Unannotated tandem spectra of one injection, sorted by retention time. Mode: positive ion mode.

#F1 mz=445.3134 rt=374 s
165.0480 14
282.2773 2
292.2649 2
380.3246 3
428.3365 2
443.2972 2
445.3151 100

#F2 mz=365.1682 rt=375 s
145.0645 7
165.0481 100
166.0506 12
167.0460 5
173.0964 17
201.1268 33

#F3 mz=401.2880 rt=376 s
74.9404 2
164.0398 2
165.0499 5
181.0961 2
197.0760 2
219.1743 2
264.2675 12
265.2729 4
383.2776 2
401.2881 100

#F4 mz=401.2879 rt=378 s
109.1061 2
164.0404 2
165.0467 4
219.1739 2
262.2573 1
264.2676 15
266.2774 2
383.2707 4
384.2760 3
401.2877 100

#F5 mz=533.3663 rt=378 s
107.0873 1
165.0493 2
181.0311 1
211.0944 1
237.1145 1
337.2547 1
531.3174 11
533.3665 100

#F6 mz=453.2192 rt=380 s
165.0484 23
290.1889 4
291.1886 5
393.1998 8
405.1663 6
421.1959 100
422.1969 37
423.1947 10
424.1938 4
453.2198 37

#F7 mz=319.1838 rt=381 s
164.0398 63
165.0478 100
166.0487 10
319.1830 37

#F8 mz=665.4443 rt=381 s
123.0415 4
124.0891 6
209.0747 4
292.0861 8
329.1968 6
357.1483 44
358.1532 8
375.1630 8
663.4283 23
665.4456 100

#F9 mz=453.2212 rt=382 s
161.0948 7
165.0479 16
369.1390 9
387.1531 9
405.1600 32
406.1707 10
421.1943 100
422.1967 29
423.1799 33
453.2230 38

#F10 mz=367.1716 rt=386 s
123.0401 11
165.0480 100
166.0500 8
167.0438 13
172.1161 8
173.0947 14
179.0642 9
201.1265 15
237.1134 12
250.2545 12

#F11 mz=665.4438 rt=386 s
292.0948 6
338.0981 4
357.1521 5
665.4457 100

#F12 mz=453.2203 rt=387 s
109.0646 7
161.0966 6
165.0484 22
347.1806 6
393.2040 11
405.1624 6
421.1955 100
422.1965 33
423.1879 9
453.2215 36

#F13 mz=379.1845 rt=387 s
99.0456 9
107.0503 6
131.0592 7
159.0815 12
165.0483 100
167.0407 7
187.1122 16
200.1184 9
209.0756 6
215.1427 36

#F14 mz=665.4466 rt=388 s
109.0691 3
292.0896 4
345.1633 3
357.1477 6
367.1351 3
367.1745 3
371.1667 3
665.4442 100

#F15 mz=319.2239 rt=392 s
164.0394 16
164.1408 6
165.0459 7
189.0449 8
262.2522 100
278.1187 6
280.2670 5

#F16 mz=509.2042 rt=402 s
116.0531 100
117.0563 11
123.0426 7
172.1145 100
173.1177 27
209.0789 7
292.0935 19
295.1511 7
351.1801 8
507.2837 7

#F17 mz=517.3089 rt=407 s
164.0409 5
165.0471 38
205.0788 100
206.0800 12
207.0773 6
499.2997 16
515.2948 5
517.3143 8

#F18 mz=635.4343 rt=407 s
181.0823 4
317.2106 10
339.1931 13
371.1674 6
372.1624 4
373.1524 5
453.2210 6
471.2289 5
633.3345 7
635.4347 100

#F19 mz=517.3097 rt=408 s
164.0400 4
165.0473 16
205.0792 100
206.0826 12
207.0744 5
499.2961 12
515.2993 4
517.3066 6

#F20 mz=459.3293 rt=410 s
121.0639 3
123.0411 3
133.0788 3
165.0488 28
292.3009 6
293.2176 3
359.1765 3
439.2383 5
457.2549 12
459.3297 100

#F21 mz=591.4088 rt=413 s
179.0318 2
317.2087 2
335.1899 2
371.1667 3
589.3176 9
591.4079 100

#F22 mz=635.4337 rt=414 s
197.0766 8
209.0769 5
292.0930 9
371.1658 4
374.1704 5
471.2284 8
596.3295 5
632.3100 6
633.3521 12
635.4326 100

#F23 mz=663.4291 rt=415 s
123.0395 4
253.1390 4
297.1303 5
364.2818 7
371.1658 10
372.1562 5
661.3940 20
661.4523 8
661.9086 14
663.4273 100

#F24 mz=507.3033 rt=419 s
165.0480 41
209.0800 42
249.1075 33
261.1464 33
504.3550 100
505.2353 27
505.3263 28
505.3593 49

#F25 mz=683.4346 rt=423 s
123.0413 1
209.0791 1
237.1105 1
331.1829 1
345.2358 2
346.2726 2
364.2853 2
385.1935 1
681.2908 1
683.4329 100

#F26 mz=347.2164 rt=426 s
97.0659 4
133.0791 5
163.0320 12
164.0402 91
165.0474 100
166.0516 10
167.0449 6
347.2157 80

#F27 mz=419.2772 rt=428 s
157.0633 4
165.0482 11
362.2784 4
397.1679 5
415.1830 4
419.2766 100

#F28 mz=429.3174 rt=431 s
123.0411 6
139.1141 4
159.1205 4
165.0494 11
197.0771 4
244.0774 4
385.1873 6
386.1959 4
429.3187 100

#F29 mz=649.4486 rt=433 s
296.1500 2
311.1464 2
366.2963 2
385.1827 2
387.1925 2
649.4503 100

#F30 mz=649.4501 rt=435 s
137.0619 3
203.0977 3
235.1185 3
237.1136 5
309.1760 3
329.1598 4
385.1765 3
647.2951 3
647.3499 4
649.4487 100

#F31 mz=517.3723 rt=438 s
97.0644 2
165.0460 6
193.0832 2
223.0950 3
237.1161 3
255.1535 2
344.2241 2
517.3719 100

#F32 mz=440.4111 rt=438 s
102.0907 15
116.0530 15
123.0440 9
124.1206 11
283.2624 77
284.2672 17
340.3218 100
341.3231 33
385.1802 14
440.4059 57

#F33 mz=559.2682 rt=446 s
123.0413 15
179.0273 11
431.1837 14
457.1995 52
458.2029 20
485.2647 13
513.2643 100
514.2678 47
541.2559 55
542.2637 29

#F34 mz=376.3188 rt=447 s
80.9459 5
149.0700 5
163.0336 42
164.0391 11
165.0474 24
191.0652 12
209.0755 6
376.3175 100

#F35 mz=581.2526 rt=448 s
193.0863 2
283.1202 2
295.1531 2
340.3220 3
578.3210 2
578.4183 3
578.4758 2
578.8245 2
579.3839 15
581.2511 100

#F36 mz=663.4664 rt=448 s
139.0756 2
197.0794 2
209.0777 2
343.2179 2
367.1775 2
376.3148 4
541.2574 2
603.2325 4
604.2362 4
663.4673 100

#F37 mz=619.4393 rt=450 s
331.9578 14
393.9719 24
415.9727 16
455.9880 23
475.9944 19
477.9904 37
540.0079 95
558.0174 33
581.2517 36
619.4404 100

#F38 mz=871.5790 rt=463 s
195.0985 5
211.0944 4
343.2230 5
871.5763 100

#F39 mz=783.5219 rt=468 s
193.0831 4
197.0772 4
268.1689 5
309.1760 5
471.2505 4
783.5219 100

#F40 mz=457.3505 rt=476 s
121.0622 4
137.0560 4
181.0859 7
195.0964 5
209.0762 5
211.0941 5
223.0969 3
311.1443 3
343.2214 6
457.3491 100

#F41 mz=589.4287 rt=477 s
123.0426 2
123.0829 2
138.0649 1
181.0835 2
237.1079 2
297.1351 1
473.3221 2
586.3989 2
589.4283 100

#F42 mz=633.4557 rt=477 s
151.0739 3
165.0502 4
172.1158 5
181.0827 4
269.1402 4
307.2653 5
313.1626 4
343.2204 4
631.4543 6
633.4561 100

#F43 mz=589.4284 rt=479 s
109.0649 5
123.0424 7
181.0866 4
195.0935 4
197.0799 3
237.1094 5
295.1534 6
307.2565 4
589.4304 100

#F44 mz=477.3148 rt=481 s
163.0727 7
165.0471 17
251.0467 100
252.0494 8
307.1082 94
308.1116 18
363.1714 88
364.1735 17
419.2341 10
477.3156 49

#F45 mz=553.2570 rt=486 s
123.0399 13
137.0559 8
179.0681 8
181.0819 8
237.1155 11
337.1956 6
419.1873 7
550.6257 10
551.6369 7
553.2564 100

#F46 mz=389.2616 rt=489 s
164.0396 64
165.0469 100
166.0494 12
167.0443 5
184.8867 6
329.0976 5
389.2627 76

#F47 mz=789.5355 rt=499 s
121.1005 1
123.0808 1
197.0777 1
212.0981 1
235.1334 1
237.1093 2
354.1617 1
367.1693 1
385.1805 1
789.5331 100

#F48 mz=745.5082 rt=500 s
123.0424 2
179.0691 1
181.0834 1
193.0822 1
195.1056 1
216.9270 1
237.1142 1
251.1277 1
369.1896 1
745.5087 100

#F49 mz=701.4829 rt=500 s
137.0573 1
163.0753 1
179.1011 1
193.0808 1
195.0968 1
209.0782 2
237.1095 1
255.1246 1
699.4203 1
701.4814 100

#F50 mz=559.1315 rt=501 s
181.0815 6
193.0827 9
197.0809 4
209.0801 8
223.0619 4
223.0901 8
253.1417 6
311.1472 6
557.3790 5
559.1315 100

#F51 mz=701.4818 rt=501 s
123.0387 1
137.0564 1
195.0946 1
209.0797 1
211.0961 1
237.1060 1
267.1169 1
379.1782 1
441.2426 1
701.4823 100

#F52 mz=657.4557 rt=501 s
123.0442 1
195.1033 1
197.0761 1
237.1099 2
311.1471 1
327.1378 1
339.1446 1
494.2744 1
655.3207 1
657.4552 100

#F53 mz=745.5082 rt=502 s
163.0737 2
237.1085 3
271.1141 3
281.1395 3
377.1947 2
425.2160 2
745.5087 100

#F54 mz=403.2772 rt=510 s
164.0397 38
165.0484 87
166.0507 9
403.2772 100

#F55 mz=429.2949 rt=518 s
123.0414 5
164.0404 37
165.0484 81
166.0508 10
167.0435 6
209.0826 4
223.0918 4
429.2925 100

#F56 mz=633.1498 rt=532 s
123.0421 7
184.8882 5
193.0824 5
209.0785 4
237.1121 8
255.1206 6
333.1653 4
357.0715 4
631.3217 4
633.1497 100

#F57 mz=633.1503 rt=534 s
181.0860 4
195.1001 3
223.0663 3
237.1121 4
251.1234 2
299.0598 3
329.1559 3
357.0680 3
631.4972 3
633.1493 100

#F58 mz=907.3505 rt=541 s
123.0438 4
197.0751 4
209.0789 3
279.1644 3
341.1529 5
411.1976 3
455.1813 3
907.3530 100

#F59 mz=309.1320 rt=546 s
88.0759 62
97.0650 55
97.1009 87
116.1061 92
121.0645 67
123.0393 57
193.0856 54
249.1146 77
251.1256 100
307.1527 85

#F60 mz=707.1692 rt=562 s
123.0404 5
137.0616 3
181.0821 6
209.0754 4
225.0648 3
249.1060 3
356.0716 3
401.2163 3
407.2025 3
707.1696 100

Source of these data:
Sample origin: Ceratotherium simum simum
Mass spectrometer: maXis
Preparation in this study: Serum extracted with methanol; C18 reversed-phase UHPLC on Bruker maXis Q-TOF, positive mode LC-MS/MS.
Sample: material: serum; extract: methanol; treatment: digested
Study: SD Zoo - Rhino serum - 2020
Repository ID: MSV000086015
